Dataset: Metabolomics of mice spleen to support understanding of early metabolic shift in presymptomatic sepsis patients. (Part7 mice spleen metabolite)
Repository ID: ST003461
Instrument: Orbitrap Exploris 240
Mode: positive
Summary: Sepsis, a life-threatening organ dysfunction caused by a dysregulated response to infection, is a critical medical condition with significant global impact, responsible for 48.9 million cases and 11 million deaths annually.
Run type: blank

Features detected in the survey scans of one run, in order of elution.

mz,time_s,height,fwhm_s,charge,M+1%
551.345,741,7.6e4,26,-,-
445.288,741,6.9e4,7,-,-
331.889,741,6.3e4,7,-,-
579.361,741,5.8e4,6,-,-
135.969,741,5.4e4,8,-,-
141.001,741,5.3e4,9,-,-
180.102,741,5.0e4,9,-,-
187.133,742,7.5e4,16,-,-
143.107,742,7.1e4,3,-,-
365.303,742,6.6e4,16,-,-
653.406,742,6.6e4,15,-,-
154.123,742,6.5e4,14,-,-
670.233,742,5.9e4,8,-,-
482.405,742,2.7e5,8,1,31
319.284,742,7.2e4,16,-,-
199.133,742,7.2e4,46,-,-
439.379,743,2.2e5,28,-,-
503.887,743,8.1e4,9,-,-
347.125,743,7.3e4,31,-,-
716.437,743,7.2e4,7,-,-
491.309,743,6.8e4,5,-,-
440.268,743,6.3e4,9,-,-
237.221,743,6.2e4,12,-,-
195.101,743,5.2e4,6,-,-
438.379,744,2.8e5,9,-,-
598.452,744,2.5e5,8,1,36
313.178,744,7.3e4,8,-,-
608.385,744,5.8e4,11,-,-
385.379,744,1.8e5,7,-,-
480.374,744,1.1e5,28,-,-
306.300,744,6.5e4,11,-,-
153.127,744,6.4e4,18,-,-
313.310,744,6.3e4,4,-,-
192.008,744,6.2e4,3,-,-
289.274,745,3.1e5,7,1,19
601.375,745,7.6e4,6,-,-
377.326,746,1.3e5,7,-,-
469.296,746,9.1e4,41,-,-
415.211,746,7.7e4,111,-,-
446.801,746,6.8e4,6,-,-
268.227,746,5.7e4,5,-,-
97.101,746,7.1e4,7,-,-
229.143,746,5.4e4,9,-,-
394.353,747,2.3e5,8,-,-
427.303,747,1.5e5,12,-,-
187.096,747,8.4e4,28,-,-
369.384,747,8.1e4,43,-,-
387.310,747,7.1e4,5,-,-
244.227,747,6.4e4,7,-,-
333.300,748,2.4e5,12,-,-
554.428,748,2.2e5,7,1,36
305.248,748,7.7e4,4,-,-
315.134,748,7.6e4,21,-,-
253.180,748,6.6e4,9,-,-
350.327,748,1.9e5,8,-,-
543.842,748,9.7e4,91,-,-
144.983,748,9.5e4,188,-,-
521.773,748,9.3e4,78,-,-
246.178,748,6.0e4,7,-,-
517.778,749,8.1e4,43,-,-
579.361,749,6.7e4,4,-,-
658.589,749,5.6e4,5,-,-
348.275,749,2.3e5,6,-,-
521.829,749,9.6e4,21,-,-
326.147,749,6.8e4,36,-,-
503.799,749,6.1e4,31,-,-
158.118,749,6.1e4,14,-,-
202.144,750,6.1e4,7,-,-
207.174,750,5.8e4,15,-,-
510.400,751,1.7e5,9,-,-
278.246,751,5.5e4,4,-,-
423.275,751,5.3e4,7,-,-
297.082,751,7.8e4,5,-,-
135.102,751,7.3e4,6,-,-
67.054,751,6.6e4,12,-,-
88.039,751,4.8e4,10,-,-
313.310,752,6.7e4,6,-,-
125.107,752,6.0e4,10,-,-
337.932,752,5.7e4,6,-,-
297.242,752,5.4e4,7,-,-
89.964,753,7.8e4,7,-,-
653.407,753,7.8e4,5,-,-
595.371,753,7.4e4,7,-,-
511.404,753,6.5e4,5,-,-
587.867,753,6.3e4,6,-,-
467.302,753,5.7e4,4,-,-
691.350,753,7.2e4,12,-,-
85.101,753,6.6e4,19,-,-
168.102,753,6.4e4,3,-,-
380.337,753,6.2e4,19,-,-
195.101,753,5.0e4,8,-,-
573.358,754,7.6e4,7,-,-
127.112,754,6.2e4,15,-,-
114.055,754,6.1e4,14,-,-
445.288,754,5.8e4,7,-,-
549.507,754,5.8e4,6,-,-
343.296,754,5.6e4,5,-,-
135.117,755,8.0e4,52,-,-
220.935,755,5.9e4,12,-,-
571.429,755,5.7e4,7,-,-
483.816,755,5.0e4,3,-,-
129.091,755,4.8e4,4,-,-
546.488,755,9.1e4,28,-,-
564.359,755,8.1e4,87,-,-
253.180,755,8.0e4,3,-,-
440.268,755,7.0e4,8,-,-
538.539,755,6.8e4,25,-,-
175.036,755,6.3e4,12,-,-
700.427,755,5.8e4,10,-,-
716.552,756,1.5e5,9,1,42
172.170,756,7.6e4,37,-,-
200.165,756,7.4e4,16,-,-
143.107,756,6.4e4,11,-,-
193.143,757,7.9e4,61,-,-
619.527,757,7.4e4,45,-,-
184.133,757,6.3e4,18,-,-
632.277,757,6.3e4,12,-,-
469.329,757,5.7e4,7,-,-
684.297,757,5.1e4,7,-,-
422.311,757,7.2e4,8,-,-
97.101,757,6.5e4,9,-,-
361.222,757,6.3e4,16,-,-
206.988,757,5.8e4,11,-,-
491.309,758,9.9e4,8,-,-
282.204,758,8.0e4,10,-,-
154.123,758,7.1e4,7,-,-
448.350,758,7.0e4,7,-,-
402.358,758,6.6e4,10,-,-
608.385,758,5.8e4,10,-,-
132.102,758,5.6e4,4,-,-
716.437,758,5.4e4,4,-,-
521.828,759,8.9e4,9,-,-
579.361,759,7.0e4,16,-,-
447.282,759,6.8e4,6,-,-
230.890,759,6.4e4,32,-,-
230.183,759,6.1e4,5,-,-
431.777,759,5.5e4,9,-,-
513.417,759,4.9e4,6,-,-
218.211,759,5.4e4,7,-,-
331.889,760,7.0e4,45,-,-
119.086,761,6.9e4,14,-,-
469.295,761,6.8e4,12,-,-
233.175,761,6.7e4,22,-,-
533.341,761,6.6e4,11,-,-
267.268,761,6.0e4,7,-,-
631.392,761,5.9e4,16,-,-
185.153,761,5.3e4,7,-,-
672.526,761,2.1e5,12,1,37
609.881,761,5.9e4,10,-,-
397.271,761,5.9e4,9,-,-
430.389,761,5.1e4,5,-,-
632.277,762,6.9e4,7,-,-
187.133,763,7.8e4,30,-,-
144.102,763,6.6e4,32,-,-
237.221,763,6.4e4,9,-,-
152.969,763,6.1e4,7,-,-
225.185,763,6.1e4,29,-,-
628.499,763,3.1e5,12,1,38
84.044,763,9.3e4,174,-,-
319.284,763,6.0e4,15,-,-
565.855,763,6.0e4,16,-,-
278.246,763,5.9e4,10,-,-
684.205,764,7.1e4,5,-,-
150.112,764,7.1e4,18,-,-
207.174,764,6.4e4,8,-,-
244.227,765,6.0e4,15,-,-
246.243,765,5.9e4,5,-,-
197.117,765,5.7e4,7,-,-
658.511,765,5.2e4,7,-,-
701.410,765,8.2e4,79,-,-
87.084,766,2.1e5,9,-,-
218.212,766,5.5e4,6,-,-
584.473,767,3.5e5,13,1,39
220.935,767,7.8e4,4,-,-
143.107,767,7.2e4,9,-,-
133.959,767,7.2e4,5,-,-
700.261,767,7.1e4,17,-,-
287.269,767,6.5e4,12,-,-
469.329,767,6.2e4,14,-,-
440.267,767,5.9e4,6,-,-
744.452,767,5.1e4,15,-,-
285.221,767,1.3e5,8,-,-
564.359,767,7.5e4,9,-,-
190.988,767,7.1e4,11,-,-
246.178,767,6.8e4,28,-,-
67.054,767,5.9e4,9,-,-
380.337,767,5.7e4,5,-,-
225.110,767,5.6e4,6,-,-
445.288,768,6.7e4,6,-,-
625.588,768,6.2e4,10,-,-
522.753,768,5.7e4,7,-,-
93.070,768,5.2e4,4,-,-
343.296,769,7.9e4,9,-,-
230.183,769,6.9e4,13,-,-
213.185,769,6.7e4,9,-,-
113.096,769,7.9e4,76,-,-
125.107,769,6.0e4,5,-,-
192.008,770,6.4e4,12,-,-
619.528,770,7.0e4,20,-,-
422.311,770,6.7e4,8,-,-
